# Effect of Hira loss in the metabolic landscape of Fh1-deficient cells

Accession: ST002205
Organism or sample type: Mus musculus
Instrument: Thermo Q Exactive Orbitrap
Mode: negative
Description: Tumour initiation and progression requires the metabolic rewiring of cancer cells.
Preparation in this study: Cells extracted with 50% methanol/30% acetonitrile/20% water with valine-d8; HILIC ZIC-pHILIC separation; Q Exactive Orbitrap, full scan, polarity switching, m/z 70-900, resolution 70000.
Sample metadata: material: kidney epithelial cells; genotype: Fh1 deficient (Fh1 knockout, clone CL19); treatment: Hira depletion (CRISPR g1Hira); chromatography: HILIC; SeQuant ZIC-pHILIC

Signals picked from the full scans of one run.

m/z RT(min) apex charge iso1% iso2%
86.025 9.62 1.4e5 - - -
229.083 9.62 9.7e4 - - -
132.030 9.62 7.6e4 - - -
145.053 9.64 5.9e5 - - -
327.142 9.64 3.6e5 1 17 -
300.132 9.64 2.5e5 - - -
239.078 9.64 1.5e5 - - -
241.012 9.64 1.0e5 - - -
567.239 9.66 2.9e5 - - -
331.073 9.66 1.9e5 - - -
735.290 9.66 1.4e5 - - -
692.253 9.66 1.3e5 - - -
174.947 9.66 9.9e4 - - -
476.109 9.66 9.1e4 - - -
524.202 9.68 5.5e5 - - -
385.147 9.68 3.8e5 1 17 -
85.029 9.68 3.6e5 - - -
308.058 9.68 2.4e5 - - -
167.054 9.68 1.0e5 - - -
145.107 9.70 4.0e5 - - -
125.900 9.70 3.4e5 - - -
329.088 9.70 1.9e5 - - -
185.155 9.70 1.9e5 - - -
82.030 9.70 1.8e5 - - -
127.047 9.70 1.3e5 - - -
99.056 9.70 1.2e5 - - -
84.045 9.70 1.1e5 - - -
245.078 9.70 9.8e4 - - -
129.092 9.72 9.5e5 - - -
109.041 9.72 6.5e5 - - -
357.154 9.72 5.5e5 - - -
145.015 9.72 5.4e5 - - -
314.118 9.72 4.1e5 - - -
74.025 9.72 1.3e5 - - -
123.902 9.74 9.2e5 - - -
101.072 9.74 3.3e5 - - -
107.025 9.76 5.7e5 - - -
125.900 9.76 3.3e5 - - -
107.050 9.76 1.2e5 - - -
183.018 9.76 1.2e5 - - -
